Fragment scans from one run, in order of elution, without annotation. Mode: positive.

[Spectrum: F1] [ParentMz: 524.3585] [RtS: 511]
# peak_mz	Abund
184.8656	0.01
524.3583	1.00
$$$$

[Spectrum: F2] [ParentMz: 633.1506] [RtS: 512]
# peak_mz	Abund
184.8696	0.01
223.0419	0.01
226.8621	0.01
346.7749	0.01
357.0514	0.01
362.8406	0.01
633.1499	1.00
$$$$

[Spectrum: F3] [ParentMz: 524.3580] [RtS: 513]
# peak_mz	Abund
115.0813	0.01
184.8685	0.01
524.3580	1.00
$$$$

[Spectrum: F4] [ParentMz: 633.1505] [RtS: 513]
# peak_mz	Abund
184.8673	0.05
357.0605	0.02
631.4634	0.01
633.1492	1.00
$$$$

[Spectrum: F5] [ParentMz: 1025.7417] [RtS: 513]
# peak_mz	Abund
226.8547	0.01
285.7948	0.01
633.1532	0.01
1025.7404	1.00
$$$$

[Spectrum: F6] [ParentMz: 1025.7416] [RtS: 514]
# peak_mz	Abund
90.9429	0.01
173.1313	0.01
530.6962	0.01
961.6658	0.01
1019.7997	0.01
1022.8892	0.01
1023.7208	0.01
1025.7408	1.00
$$$$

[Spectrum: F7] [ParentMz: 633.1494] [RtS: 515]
# peak_mz	Abund
90.9408	0.05
184.8646	0.10
185.8684	0.05
188.9932	0.03
224.9254	0.03
226.8588	0.03
226.9334	0.03
325.0576	0.03
339.2719	0.03
346.7892	0.03
349.1805	0.04
633.1490	1.00
$$$$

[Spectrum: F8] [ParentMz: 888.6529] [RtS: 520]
# peak_mz	Abund
104.0734	0.52
184.0530	0.18
185.0494	0.06
341.1958	0.08
446.7141	0.05
483.3568	0.13
492.3781	0.07
510.3810	0.30
520.5107	0.07
544.3116	0.09
578.6992	0.06
701.6179	0.17
886.6318	0.09
888.6474	1.00
$$$$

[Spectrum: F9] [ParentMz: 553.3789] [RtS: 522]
# peak_mz	Abund
90.9414	0.02
133.0568	0.01
162.8823	0.02
184.8620	0.02
282.8813	0.02
285.7990	0.01
352.7843	0.02
550.6266	0.06
551.6360	0.04
553.3798	1.00
$$$$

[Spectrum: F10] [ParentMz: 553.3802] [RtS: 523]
# peak_mz	Abund
184.8668	0.02
214.1342	0.01
284.7961	0.01
346.7741	0.01
550.6270	0.05
551.6326	0.01
553.3793	1.00
$$$$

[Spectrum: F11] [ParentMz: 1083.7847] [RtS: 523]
# peak_mz	Abund
140.0419	0.02
1083.7847	1.00
$$$$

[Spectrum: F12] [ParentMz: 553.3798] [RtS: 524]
# peak_mz	Abund
173.1299	0.01
184.8653	0.01
550.6220	0.02
551.6281	0.01
553.3795	1.00
$$$$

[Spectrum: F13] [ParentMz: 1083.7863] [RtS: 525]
# peak_mz	Abund
226.9295	0.01
339.1792	0.01
1083.7828	1.00
$$$$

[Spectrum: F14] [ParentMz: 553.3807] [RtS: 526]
# peak_mz	Abund
184.8671	0.01
550.6318	0.02
553.3797	1.00
$$$$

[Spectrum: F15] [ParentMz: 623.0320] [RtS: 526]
# peak_mz	Abund
289.9306	0.05
331.9428	0.09
333.9382	0.04
351.9500	0.05
393.9624	0.14
413.9718	0.09
415.9678	0.10
455.9827	0.12
457.9801	0.05
475.9891	0.17
477.9849	0.32
540.0036	0.74
541.0090	0.09
558.0148	0.25
623.0321	1.00
$$$$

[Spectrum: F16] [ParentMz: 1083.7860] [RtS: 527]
# peak_mz	Abund
173.1311	0.01
413.2563	0.01
1083.7845	1.00
$$$$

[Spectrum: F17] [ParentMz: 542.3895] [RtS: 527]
# peak_mz	Abund
80.9957	0.06
101.0616	0.10
115.0811	0.50
117.0603	0.23
173.1294	1.00
174.1300	0.07
184.8661	0.14
200.9321	0.13
226.8600	0.13
226.9311	0.06
231.1748	0.16
256.2450	0.25
284.2547	0.06
284.2804	0.10
286.7966	0.13
311.2047	0.22
311.2839	0.18
342.7679	0.07
346.7931	0.08
369.2493	0.15
370.2496	0.06
371.2318	0.19
387.2562	0.11
427.2972	0.06
429.2784	0.30
485.3455	0.14
487.3212	0.06
503.3489	0.11
540.5306	0.65
$$$$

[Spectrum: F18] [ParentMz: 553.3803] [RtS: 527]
# peak_mz	Abund
173.1279	0.01
184.8698	0.01
550.6294	0.02
551.6307	0.01
553.3799	1.00
$$$$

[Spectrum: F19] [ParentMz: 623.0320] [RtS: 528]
# peak_mz	Abund
289.9287	0.06
331.9431	0.09
333.9379	0.04
351.9500	0.06
353.9446	0.05
373.9554	0.05
393.9621	0.19
413.9706	0.10
415.9646	0.13
455.9815	0.18
457.9778	0.05
475.9896	0.18
477.9840	0.40
478.9801	0.04
540.0030	0.87
541.0059	0.08
558.0143	0.23
623.0325	1.00
$$$$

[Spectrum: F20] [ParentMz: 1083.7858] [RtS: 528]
# peak_mz	Abund
115.0801	0.01
158.9389	0.01
200.9329	0.01
226.9343	0.02
580.6017	0.01
1081.7841	0.01
1083.7844	1.00
$$$$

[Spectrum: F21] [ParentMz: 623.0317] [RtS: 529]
# peak_mz	Abund
289.9297	0.06
331.9438	0.11
351.9499	0.05
393.9633	0.18
413.9687	0.09
415.9651	0.13
455.9821	0.15
457.9805	0.04
475.9899	0.17
477.9858	0.28
540.0035	0.76
541.0082	0.10
558.0139	0.27
623.0320	1.00
$$$$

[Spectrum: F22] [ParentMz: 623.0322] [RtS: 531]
# peak_mz	Abund
125.9620	0.05
287.9315	0.04
289.9272	0.05
290.9132	0.04
329.9454	0.04
331.9401	0.12
333.9408	0.04
351.9504	0.11
393.9630	0.20
395.9596	0.05
413.9699	0.12
415.9647	0.12
455.9822	0.18
457.9742	0.05
475.9890	0.22
477.9857	0.38
540.0026	0.95
541.0095	0.10
558.0146	0.27
559.0182	0.04
623.0315	1.00
$$$$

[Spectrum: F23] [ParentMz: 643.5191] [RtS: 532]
# peak_mz	Abund
90.9419	0.06
184.8636	0.09
262.2359	0.31
263.2419	0.10
264.2578	0.10
280.2475	0.16
284.7982	0.09
446.7041	0.08
500.4780	0.50
501.4846	0.20
502.4929	0.20
518.4889	1.00
519.4979	0.31
520.5053	0.29
521.5048	0.06
522.5135	0.04
641.4253	0.04
$$$$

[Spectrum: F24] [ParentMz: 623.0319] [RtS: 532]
# peak_mz	Abund
269.9207	0.04
289.9339	0.05
290.9130	0.04
291.9269	0.04
309.9373	0.04
331.9427	0.09
351.9489	0.08
353.9445	0.04
373.9539	0.05
393.9611	0.16
395.9600	0.04
413.9677	0.16
415.9650	0.11
455.9823	0.20
457.9772	0.06
475.9900	0.23
477.9849	0.41
478.9863	0.04
540.0042	0.83
541.0065	0.10
558.0151	0.28
623.0321	1.00
$$$$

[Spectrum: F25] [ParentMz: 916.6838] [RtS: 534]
# peak_mz	Abund
97.0663	0.05
104.0755	0.40
184.0492	0.28
184.8684	0.16
259.1548	0.06
341.1908	0.06
342.2147	0.06
342.7615	0.06
346.7812	0.06
384.0105	0.05
446.7130	0.05
467.1778	0.05
510.3900	0.42
511.3903	0.09
519.9477	0.06
898.6772	0.09
899.6724	0.07
916.6840	1.00
$$$$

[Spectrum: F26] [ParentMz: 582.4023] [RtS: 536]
# peak_mz	Abund
80.9109	0.01
90.9438	0.01
107.9352	0.03
173.1326	0.01
182.8692	0.01
184.8655	0.04
242.8311	0.01
252.8568	0.01
310.8301	0.01
320.8557	0.02
582.4037	1.00
$$$$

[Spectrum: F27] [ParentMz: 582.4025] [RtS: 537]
# peak_mz	Abund
184.8648	0.04
252.8587	0.01
284.7979	0.01
285.8040	0.01
300.3044	0.01
320.8497	0.01
342.7599	0.01
346.7807	0.01
376.7924	0.01
378.8134	0.01
388.7679	0.01
582.4006	1.00
$$$$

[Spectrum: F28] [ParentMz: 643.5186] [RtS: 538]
# peak_mz	Abund
97.0673	0.08
126.0000	0.08
184.8652	0.15
226.9373	0.05
242.8313	0.06
256.2431	0.05
262.2368	0.88
263.2400	0.15
264.2573	0.13
265.2394	0.04
280.2462	0.20
281.2548	0.06
334.2977	0.07
339.1844	0.05
346.7781	0.08
369.7905	0.05
370.2463	0.05
404.7365	0.06
446.7165	0.06
500.4778	1.00
501.4855	0.24
502.4914	0.22
516.4586	0.05
518.4292	0.05
518.4897	0.96
519.4872	0.28
520.5053	0.13
522.5148	0.11
625.5041	0.06
$$$$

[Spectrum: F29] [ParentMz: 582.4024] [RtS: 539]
# peak_mz	Abund
115.0792	0.01
173.1273	0.01
184.8655	0.02
284.7997	0.01
582.4014	1.00
$$$$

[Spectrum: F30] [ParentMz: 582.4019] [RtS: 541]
# peak_mz	Abund
115.0808	0.01
173.1310	0.01
184.8649	0.01
582.4012	1.00
$$$$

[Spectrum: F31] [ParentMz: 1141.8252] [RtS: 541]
# peak_mz	Abund
115.0808	0.02
284.8036	0.01
352.2250	0.01
446.7090	0.02
546.6426	0.01
1141.8246	1.00
$$$$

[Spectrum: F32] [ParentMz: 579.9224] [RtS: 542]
# peak_mz	Abund
115.0797	1.00
117.0599	0.62
162.8799	0.47
173.1297	0.96
175.1082	0.36
184.8656	0.70
214.1343	0.34
216.8994	0.35
252.8583	0.58
284.7989	0.63
306.8077	0.30
341.1912	0.32
346.7838	0.68
357.1940	0.44
488.4789	0.30
$$$$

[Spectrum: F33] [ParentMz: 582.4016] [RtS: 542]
# peak_mz	Abund
173.1273	0.01
184.8657	0.01
582.4016	1.00
$$$$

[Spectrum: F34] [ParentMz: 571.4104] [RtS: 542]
# peak_mz	Abund
80.9097	0.08
80.9945	0.06
115.0809	0.21
117.0584	0.11
140.0392	0.06
173.1298	1.00
174.1350	0.06
184.8664	0.24
185.1120	0.08
200.9305	0.19
216.8994	0.06
231.1785	0.13
282.2618	0.06
284.7995	0.09
311.2023	0.10
311.8318	0.06
313.1861	0.09
320.8546	0.05
352.7845	0.11
427.2934	0.06
429.2739	0.22
445.3061	0.10
487.3163	0.06
512.9786	0.05
543.3762	0.10
544.3873	0.06
568.5629	0.25
569.5677	0.14
$$$$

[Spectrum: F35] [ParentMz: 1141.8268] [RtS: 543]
# peak_mz	Abund
184.8686	0.03
226.9336	0.03
377.1608	0.02
404.2767	0.02
449.9897	0.02
870.4160	0.02
1141.8281	1.00
$$$$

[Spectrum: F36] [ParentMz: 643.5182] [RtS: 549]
# peak_mz	Abund
95.0499	0.04
184.8651	0.14
200.9348	0.04
262.2374	0.86
263.2423	0.20
264.2520	0.07
280.2491	0.30
281.2523	0.07
284.7989	0.07
346.7757	0.06
500.4802	0.82
501.4825	0.43
502.4929	0.17
518.4894	1.00
519.4925	0.34
520.4963	0.12
625.5177	0.05
$$$$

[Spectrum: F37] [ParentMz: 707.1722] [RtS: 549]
# peak_mz	Abund
90.9422	0.01
184.8651	0.03
185.8656	0.02
200.9335	0.01
228.0673	0.01
242.9232	0.01
284.7981	0.02
285.8034	0.01
324.7920	0.01
346.7749	0.01
352.7939	0.01
355.0558	0.01
356.0650	0.01
357.0569	0.02
373.1846	0.01
431.0806	0.01
447.7094	0.01
510.6754	0.01
707.1708	1.00
$$$$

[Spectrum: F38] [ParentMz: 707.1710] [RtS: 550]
# peak_mz	Abund
167.0312	0.01
184.8651	0.07
185.8664	0.02
200.9313	0.03
224.0478	0.01
244.8293	0.01
252.8530	0.01
284.8007	0.02
346.7804	0.02
355.0526	0.03
357.0611	0.01
518.4820	0.01
707.1714	1.00
$$$$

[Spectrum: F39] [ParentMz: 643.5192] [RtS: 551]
# peak_mz	Abund
80.9107	0.04
83.0497	0.05
94.0330	0.04
119.0547	0.05
138.0048	0.05
162.8838	0.05
184.8678	0.16
200.9318	0.05
245.2102	0.07
262.2383	0.73
263.2409	0.26
264.2549	0.11
280.2486	0.32
282.8066	0.05
284.7981	0.07
334.2974	0.10
339.1786	0.05
346.7782	0.06
446.6975	0.05
500.4787	0.85
501.4824	0.38
502.4853	0.10
518.4886	1.00
519.4944	0.50
520.5019	0.15
522.5204	0.04
611.4241	0.04
611.9236	0.10
612.4354	0.05
626.5128	0.06
$$$$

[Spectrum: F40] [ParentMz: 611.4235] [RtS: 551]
# peak_mz	Abund
80.9100	0.01
90.9417	0.01
162.8828	0.01
173.1306	0.01
184.8662	0.03
200.9320	0.03
226.9319	0.01
284.8003	0.04
320.8530	0.01
346.7799	0.01
424.7576	0.01
446.7267	0.01
609.3619	0.01
611.4227	1.00
$$$$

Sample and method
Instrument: maXis
Method: C18 reverse phase, ESI positive, maXis
Run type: blank
Dataset: Sarcophyton coral samples from Palau
MassIVE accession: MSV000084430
